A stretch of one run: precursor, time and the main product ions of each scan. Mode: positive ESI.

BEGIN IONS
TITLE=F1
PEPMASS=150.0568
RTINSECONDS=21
80.0238 38
107.0335 117
109.0504 29
110.0331 417
128.0417 78
134.0447 96
135.0291 999
136.0089 29
136.0306 57
END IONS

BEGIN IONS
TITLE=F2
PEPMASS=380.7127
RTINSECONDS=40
136.0608 131
145.0950 61
162.0760 224
173.0885 45
188.0552 131
192.0494 175
206.0644 87
234.0600 139
252.0707 999
253.0709 36
END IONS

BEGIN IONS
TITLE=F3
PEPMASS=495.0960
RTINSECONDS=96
179.0029 72
190.9976 107
209.0112 324
227.0212 415
245.0308 999
246.0347 93
263.0449 67
343.0480 172
361.0590 958
362.0611 174
END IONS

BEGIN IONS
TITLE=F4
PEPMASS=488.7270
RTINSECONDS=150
120.0793 999
121.0821 145
129.0997 62
175.1180 117
177.1012 159
255.1434 377
272.1705 113
276.1340 79
343.2100 228
458.2332 135
END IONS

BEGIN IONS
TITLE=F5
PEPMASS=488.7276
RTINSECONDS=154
120.0795 999
121.0831 80
175.1176 108
177.1002 120
255.1432 284
272.1683 82
276.1330 67
288.0809 83
343.2075 202
458.2338 93
END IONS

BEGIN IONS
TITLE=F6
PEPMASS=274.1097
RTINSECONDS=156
91.0543 279
105.0682 999
109.0624 152
119.0469 158
133.0629 497
135.0781 93
137.0567 249
151.0733 436
152.0777 84
179.0693 106
END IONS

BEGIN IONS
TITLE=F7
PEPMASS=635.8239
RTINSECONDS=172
141.0645 429
147.1118 627
186.0865 625
243.1064 416
260.1949 927
295.1021 392
326.1703 810
375.2218 869
413.2039 394
585.3600 999
END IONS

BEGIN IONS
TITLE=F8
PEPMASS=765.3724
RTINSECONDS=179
110.0702 107
337.1969 158
365.1929 124
422.2149 90
651.8043 103
652.3146 80
708.8318 104
709.3253 87
756.3651 96
765.3734 999
END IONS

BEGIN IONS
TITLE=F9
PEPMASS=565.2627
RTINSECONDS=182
72.0818 171
120.0796 507
136.0739 203
171.1483 999
175.1173 383
199.1427 294
263.1040 123
273.1164 149
378.1304 120
554.2589 324
END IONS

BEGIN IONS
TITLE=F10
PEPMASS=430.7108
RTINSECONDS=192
86.0957 239
120.0792 204
143.1169 85
147.1142 97
157.0756 309
187.1061 111
203.0802 999
204.0824 178
316.1640 88
329.1066 156
END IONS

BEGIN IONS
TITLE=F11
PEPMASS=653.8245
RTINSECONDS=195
72.0818 157
120.0793 302
136.0738 179
143.1167 999
171.1127 376
175.1167 350
186.1232 214
214.1175 322
285.1552 450
562.2578 314
END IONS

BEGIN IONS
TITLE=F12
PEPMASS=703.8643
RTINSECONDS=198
136.0749 376
171.1120 585
172.0701 381
181.0955 400
199.1064 621
201.1255 357
319.1989 363
344.1443 385
618.3303 999
618.8301 810
END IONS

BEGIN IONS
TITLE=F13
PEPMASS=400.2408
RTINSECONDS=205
120.0794 155
129.1016 235
143.1173 93
173.1278 143
288.1342 85
327.1014 85
339.1014 86
354.1119 999
355.1110 168
356.1153 92
END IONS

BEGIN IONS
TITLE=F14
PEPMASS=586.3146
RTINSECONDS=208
86.0960 245
136.0743 999
147.1123 217
183.1475 673
211.1434 241
249.1589 521
260.1959 288
282.1790 173
326.1712 406
375.2224 196
END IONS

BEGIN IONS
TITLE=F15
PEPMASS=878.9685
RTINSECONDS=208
136.0738 197
183.1477 375
211.1431 251
249.1591 350
277.1543 229
585.3628 229
740.8934 999
741.3948 820
741.8956 404
878.9683 420
END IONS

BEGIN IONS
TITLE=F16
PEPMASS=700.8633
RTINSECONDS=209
136.0747 142
183.1476 158
211.1432 87
219.1317 83
229.1534 999
230.1565 119
249.1577 179
277.1549 97
282.1798 86
316.1871 93
END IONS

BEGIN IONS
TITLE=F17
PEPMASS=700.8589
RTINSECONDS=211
120.0799 129
129.1015 106
136.0745 142
157.0960 135
183.1482 190
219.1330 112
229.1536 999
249.1214 109
249.1580 181
277.1523 127
END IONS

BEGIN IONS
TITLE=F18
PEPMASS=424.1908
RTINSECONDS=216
110.0706 55
120.0790 150
124.0737 176
129.1013 29
180.1011 999
181.1042 124
207.1113 36
215.1366 36
262.1183 31
303.1676 122
END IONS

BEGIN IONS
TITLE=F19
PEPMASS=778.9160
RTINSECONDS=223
86.0956 361
201.1212 300
203.0641 326
288.1556 342
298.1377 599
316.1482 350
385.1698 999
403.1805 624
477.7713 314
498.2555 343
END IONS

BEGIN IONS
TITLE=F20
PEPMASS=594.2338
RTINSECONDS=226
126.0188 197
208.0604 295
227.1388 167
335.2324 849
336.2359 235
353.2427 214
460.2453 634
461.2491 178
478.2565 999
479.2594 303
END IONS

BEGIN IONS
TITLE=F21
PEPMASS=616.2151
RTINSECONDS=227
148.0012 463
337.2483 332
395.2505 313
462.2613 999
463.2650 282
484.2426 471
502.2534 517
520.2631 544
536.2294 422
540.0019 252
END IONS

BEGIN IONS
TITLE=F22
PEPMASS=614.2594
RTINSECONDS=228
148.0003 162
337.2476 276
395.2506 130
462.2612 999
463.2632 258
480.2686 126
484.2419 184
502.2527 209
520.2615 204
536.2285 468
END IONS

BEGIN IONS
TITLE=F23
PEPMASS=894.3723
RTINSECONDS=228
337.2475 162
338.2497 39
462.2609 999
463.2646 283
464.2630 83
480.2714 383
481.2742 113
498.2817 265
499.2848 71
516.2918 42
END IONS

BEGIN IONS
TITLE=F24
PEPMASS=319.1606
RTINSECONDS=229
106.0625 54
134.0577 225
135.0638 144
136.0723 66
148.0721 999
149.0758 102
166.0833 550
176.0664 171
194.0771 534
195.0817 60
END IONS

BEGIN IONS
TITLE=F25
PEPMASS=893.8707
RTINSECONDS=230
337.2471 149
338.2501 46
462.2614 999
463.2647 296
464.2614 79
480.2716 385
481.2742 110
498.2820 259
499.2848 76
516.2927 36
END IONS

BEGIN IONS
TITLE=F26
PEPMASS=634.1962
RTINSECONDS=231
462.2645 21
518.2195 33
536.2295 999
537.2327 335
538.2304 115
539.2340 20
554.2415 94
555.2457 51
END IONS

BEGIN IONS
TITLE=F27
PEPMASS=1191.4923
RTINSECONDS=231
337.2487 77
462.2621 999
463.2650 272
480.2724 641
481.2763 182
498.2828 594
499.2860 171
516.2935 132
1013.5709 113
1031.5800 100
END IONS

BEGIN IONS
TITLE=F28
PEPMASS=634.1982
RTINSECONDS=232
86.0954 50
136.0739 42
199.1783 192
227.1723 265
326.2398 81
344.1808 42
536.2304 999
537.2339 298
538.2299 81
554.2399 82
END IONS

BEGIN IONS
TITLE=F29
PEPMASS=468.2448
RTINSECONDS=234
86.0954 71
166.0814 66
173.1272 39
285.1581 188
343.1621 209
344.1690 999
345.1747 592
346.1795 70
429.2919 44
468.2440 79
END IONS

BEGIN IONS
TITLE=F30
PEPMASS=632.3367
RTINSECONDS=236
86.0956 181
120.0787 163
183.1096 157
212.0994 287
466.2255 161
518.7738 235
519.2723 165
536.2300 999
537.2335 224
554.2430 409
END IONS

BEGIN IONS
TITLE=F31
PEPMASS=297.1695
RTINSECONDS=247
110.0584 323
124.0742 541
125.0828 352
136.0732 337
164.0690 318
211.1218 506
271.1408 284
283.1442 338
285.1582 999
286.1595 332
END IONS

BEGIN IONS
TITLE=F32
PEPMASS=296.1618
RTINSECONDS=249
110.0589 351
124.0747 973
125.0814 339
136.0741 321
164.0679 469
211.1210 605
271.1432 208
283.1426 245
285.1585 999
286.1624 210
END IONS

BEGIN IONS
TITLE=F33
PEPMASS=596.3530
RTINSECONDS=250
343.1645 373
344.1714 801
345.1774 876
346.1796 106
468.2465 113
469.2530 107
470.2651 999
471.2681 260
593.3295 187
596.3532 208
END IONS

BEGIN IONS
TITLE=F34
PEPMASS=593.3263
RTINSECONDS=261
319.2451 78
337.2503 106
343.1644 999
344.1693 439
460.2958 68
462.2686 160
466.2282 111
467.2363 72
591.3164 206
593.3293 138
END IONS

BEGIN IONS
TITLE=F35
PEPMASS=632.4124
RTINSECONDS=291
337.2541 176
355.2625 999
356.2672 308
373.2740 484
429.2323 141
447.2435 619
465.2529 875
466.2518 174
483.2627 181
632.4067 141
END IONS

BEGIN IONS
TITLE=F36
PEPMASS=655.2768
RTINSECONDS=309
149.0941 18
165.0913 19
469.2671 28
485.2508 27
487.2766 29
567.2329 15
583.2194 15
585.2394 15
596.2641 13
655.2779 999
END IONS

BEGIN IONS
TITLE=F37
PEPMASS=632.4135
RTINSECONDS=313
355.2637 999
356.2683 263
373.2722 207
374.2809 109
428.7748 70
431.2788 72
447.2415 251
465.2536 588
466.2539 162
483.2625 129
END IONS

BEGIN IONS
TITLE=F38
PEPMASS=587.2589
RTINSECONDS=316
180.1027 92
211.0199 130
297.1232 841
298.1252 789
299.1322 159
300.1362 87
583.2559 132
584.2590 999
585.2659 287
587.2633 82
END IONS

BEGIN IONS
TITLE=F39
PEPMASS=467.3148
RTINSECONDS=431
149.0960 151
294.3149 172
312.3275 51
317.2422 119
318.2516 45
339.2150 70
355.2185 84
357.2335 40
464.3079 63
467.3128 999
END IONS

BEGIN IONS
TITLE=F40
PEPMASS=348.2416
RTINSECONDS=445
112.0275 72
130.9995 216
149.0104 250
167.0219 132
223.0490 114
293.1777 230
311.1890 999
312.1927 139
329.1994 570
330.2029 108
END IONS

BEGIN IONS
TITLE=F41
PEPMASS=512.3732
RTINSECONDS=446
149.0070 136
223.0474 179
230.1332 376
311.1877 713
329.1994 427
341.3049 999
342.3040 262
348.2420 749
348.7440 503
385.2253 153
END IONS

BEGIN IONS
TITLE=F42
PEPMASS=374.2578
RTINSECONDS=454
112.0275 173
130.9996 324
149.0092 366
167.0216 191
223.0499 85
263.2383 91
319.1945 248
337.2044 999
338.2095 191
355.2168 173
END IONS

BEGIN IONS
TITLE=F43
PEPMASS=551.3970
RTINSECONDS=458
149.0106 182
197.1187 316
206.1230 237
243.1423 150
319.1935 131
337.2042 602
338.2078 114
374.2574 999
374.7599 501
375.2604 132
END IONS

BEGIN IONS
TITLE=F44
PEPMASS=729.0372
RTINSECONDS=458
197.1184 69
206.1237 66
243.1422 58
337.2041 87
374.2578 938
374.7595 467
375.2607 140
375.7611 27
377.2663 999
378.2699 169
END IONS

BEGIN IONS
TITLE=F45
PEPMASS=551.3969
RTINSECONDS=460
149.0107 194
197.1185 313
206.1234 336
243.1402 203
319.1943 158
337.2039 708
338.2083 158
369.3346 160
374.2572 999
374.7590 443
END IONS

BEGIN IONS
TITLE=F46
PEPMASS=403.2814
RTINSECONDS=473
293.1784 38
311.1884 147
311.2954 125
312.1905 44
312.2992 37
314.2216 36
329.2017 134
332.2356 32
335.1907 43
403.2823 999
END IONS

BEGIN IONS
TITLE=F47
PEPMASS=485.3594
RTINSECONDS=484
187.0676 16
321.2754 420
322.2787 87
451.3015 30
482.3155 16
483.3488 28
485.3595 999
END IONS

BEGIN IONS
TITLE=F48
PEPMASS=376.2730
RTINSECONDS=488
83.0876 88
112.0272 170
131.0016 98
149.0105 170
167.0224 95
223.0474 167
321.2083 155
339.2190 999
340.2211 208
357.2318 454
END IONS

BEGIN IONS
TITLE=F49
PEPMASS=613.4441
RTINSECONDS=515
221.1116 57
279.2236 26
286.1323 27
299.1387 73
333.2042 53
334.2044 21
611.4277 186
613.4458 999
END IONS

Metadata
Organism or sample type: Mus musculus
Mass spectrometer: impact
Method: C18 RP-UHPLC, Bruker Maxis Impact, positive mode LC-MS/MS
